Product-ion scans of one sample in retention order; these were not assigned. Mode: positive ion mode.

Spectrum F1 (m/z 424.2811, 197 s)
424.279 37%; 383.244 14%; 364.249 4%; 323.226 100%; 266.152 5%; 237.149 15%

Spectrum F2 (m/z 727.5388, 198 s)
727.545 7%; 710.459 11%; 668.388 6%; 667.516 100%; 664.428 22%; 654.365 4%; 607.493 48%; 443.268 17%; 383.247 10%; 323.222 19%; 309.214 10%

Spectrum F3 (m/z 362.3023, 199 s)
362.299 40%; 345.298 69%; 327.288 100%; 327.256 9%; 327.217 8%; 309.243 6%; 277.218 5%; 271.261 7%; 253.252 22%

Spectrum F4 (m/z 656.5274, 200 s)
656.528 12%; 639.318 100%; 583.266 6%

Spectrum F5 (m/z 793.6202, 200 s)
793.626 40%; 776.580 14%; 730.468 4%; 730.441 8%; 408.296 100%; 391.283 10%; 266.169 5%; 250.177 7%; 221.186 5%

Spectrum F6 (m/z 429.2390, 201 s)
429.236 100%; 383.344 1%; 88.115 1%; 59.062 14%

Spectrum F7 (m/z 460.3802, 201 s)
425.381 5%; 425.344 100%; 415.217 5%; 397.340 36%; 341.255 13%; 313.265 21%; 313.221 4%; 302.139 12%; 273.183 11%; 257.217 5%; 173.132 4%; 119.089 5%; 109.105 8%; 88.113 5%; 59.064 9%

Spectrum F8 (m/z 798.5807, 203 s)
798.576 25%; 408.290 100%; 391.283 63%; 279.156 5%; 149.023 10%; 136.042 5%

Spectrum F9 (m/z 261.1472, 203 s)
201.070 26%; 160.045 47%; 160.006 23%; 159.991 16%; 159.040 43%; 159.028 12%; 158.998 97%; 144.935 15%; 141.000 22%; 140.001 51%; 99.983 18%; 98.975 100%

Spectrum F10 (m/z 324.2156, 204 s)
307.269 15%; 307.198 8%; 307.153 15%; 289.205 15%; 289.172 34%; 282.188 6%; 279.160 78%; 279.094 15%; 205.102 9%; 205.088 40%; 198.084 12%; 149.022 100%; 139.013 8%; 123.078 10%; 101.059 4%; 87.046 6%

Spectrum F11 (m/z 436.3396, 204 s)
436.343 100%; 419.378 14%; 419.350 4%; 418.334 3%; 401.334 3%; 395.098 3%; 391.285 35%; 383.338 2%; 377.130 6%; 279.155 8%; 261.058 4%; 217.052 6%; 195.121 2%; 171.107 4%; 167.034 10%; 149.022 42%; 71.086 3%; 57.073 3%

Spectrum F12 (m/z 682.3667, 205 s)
682.368 100%; 673.992 1%; 673.496 5%; 673.482 2%; 665.363 3%; 665.342 4%; 665.313 3%; 637.334 15%; 609.277 1%; 581.263 2%; 531.300 2%; 531.273 3%; 411.182 2%; 353.212 1%; 177.114 2%; 133.088 2%; 119.088 1%; 59.063 2%

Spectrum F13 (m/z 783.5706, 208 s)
783.566 100%; 413.263 46%; 393.295 95%

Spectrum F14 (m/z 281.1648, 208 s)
281.164 28%; 207.089 17%; 206.085 5%; 151.028 100%; 150.026 91%; 149.023 62%; 123.034 5%

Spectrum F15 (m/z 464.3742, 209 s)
464.371 100%; 447.107 7%; 447.090 7%; 446.386 2%; 429.090 34%; 423.353 2%; 423.324 52%; 343.004 3%; 341.015 18%; 319.046 3%; 207.035 2%; 88.111 3%; 74.099 41%

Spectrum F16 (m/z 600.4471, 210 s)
582.290 10%; 453.379 6%; 453.359 12%; 425.331 15%; 415.255 55%; 327.184 36%; 177.091 100%; 133.062 10%

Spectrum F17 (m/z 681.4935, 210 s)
672.968 41%; 664.480 100%; 663.444 27%; 608.398 52%; 133.082 8%

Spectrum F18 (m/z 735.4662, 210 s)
735.461 100%; 718.431 12%; 675.252 5%; 662.368 11%; 606.330 21%; 606.307 26%; 550.255 18%; 494.208 9%; 494.185 9%; 444.219 15%; 388.156 4%; 388.130 3%; 282.103 3%; 219.174 19%; 184.070 2%; 163.110 10%; 163.098 2%

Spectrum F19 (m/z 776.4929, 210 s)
776.493 100%; 758.555 1%; 720.348 4%; 716.535 1%; 663.306 1%; 591.513 3%; 391.289 3%; 184.076 1%; 133.091 1%; 59.063 1%

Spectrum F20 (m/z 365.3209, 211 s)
365.317 100%; 348.226 3%; 330.264 3%; 320.293 15%; 282.133 2%; 281.201 2%; 280.166 2%; 279.165 4%; 264.135 5%; 159.116 5%; 157.105 2%; 157.094 2%; 149.022 8%; 142.085 2%; 95.083 4%; 88.113 3%; 84.087 4%; 59.063 5%

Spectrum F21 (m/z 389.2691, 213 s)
389.265 60%; 372.324 55%; 279.167 7%; 277.155 5%; 260.198 5%; 241.181 11%; 167.033 18%; 149.023 100%; 148.067 5%; 147.068 7%; 130.060 6%; 129.053 9%; 112.046 4%; 111.119 6%; 111.045 10%; 69.073 8%

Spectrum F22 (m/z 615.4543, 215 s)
615.454 100%; 606.942 13%; 597.269 1%; 571.297 1%; 480.814 2%; 385.376 3%; 383.327 1%; 353.217 1%; 342.211 1%; 341.342 1%; 337.144 1%; 309.188 1%; 221.135 1%; 177.122 1%; 177.107 2%; 161.123 1%; 133.083 2%; 89.059 3%

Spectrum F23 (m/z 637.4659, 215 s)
637.462 100%; 628.952 11%; 620.443 7%; 595.294 9%; 581.243 83%; 577.384 7%; 577.340 20%; 577.278 14%; 577.250 12%; 555.267 7%; 525.177 38%; 517.324 65%; 499.307 6%; 469.128 13%; 457.277 7%; 449.142 9%; 393.096 15%; 337.019 10%

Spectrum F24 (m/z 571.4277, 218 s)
571.427 100%; 569.592 1%; 563.416 1%; 562.914 24%; 554.390 1%; 547.320 1%; 436.772 2%; 428.262 2%; 413.263 5%; 385.369 1%; 353.220 1%; 341.343 2%; 293.212 1%; 265.164 1%; 221.137 2%; 177.112 3%; 133.086 4%; 89.061 2%

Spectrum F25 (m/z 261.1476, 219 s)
261.145 10%; 208.173 28%; 178.059 17%; 160.042 8%; 160.000 16%; 159.037 33%; 158.996 33%; 149.131 32%; 139.999 54%; 99.980 32%; 98.974 100%

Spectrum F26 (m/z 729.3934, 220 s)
729.395 100%; 712.585 1%; 476.280 2%; 59.065 3%

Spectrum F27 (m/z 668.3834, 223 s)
668.380 25%; 651.356 100%; 595.293 10%; 353.187 6%

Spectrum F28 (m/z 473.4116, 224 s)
455.385 15%; 414.262 9%; 413.280 36%; 413.269 25%; 413.258 24%; 326.309 8%; 325.158 8%; 301.156 10%; 301.137 25%; 195.046 8%; 59.063 100%

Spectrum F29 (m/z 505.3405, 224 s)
505.337 100%; 503.771 16%; 503.309 11%; 496.881 78%; 488.361 18%; 370.726 8%; 362.229 17%; 353.215 12%; 341.336 6%; 309.178 8%; 265.173 9%; 243.156 7%; 221.138 12%; 177.113 5%; 155.095 6%; 133.084 18%; 89.061 8%; 59.064 17%

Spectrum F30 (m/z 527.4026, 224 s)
527.398 100%; 518.893 24%; 517.242 3%; 510.375 7%; 467.313 2%; 392.754 7%; 384.240 5%; 341.361 2%; 265.159 1%; 243.146 2%; 221.129 2%; 177.117 5%; 133.084 5%; 89.061 5%; 85.098 2%; 57.072 1%

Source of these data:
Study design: Lipidomics of HuH-7_Lok liver cells with stable overexpression of NAFLD-associated genes (TM6SF2 wild type and E167K variant) or antisense knockdown, grown in delipidated serum medium and loaded with oleic acid. The design compares variant and wild-type overexpression with vector controls, and knockdown with scrambled controls.
Method: positive mode QTOF
Run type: pooled QC
Study: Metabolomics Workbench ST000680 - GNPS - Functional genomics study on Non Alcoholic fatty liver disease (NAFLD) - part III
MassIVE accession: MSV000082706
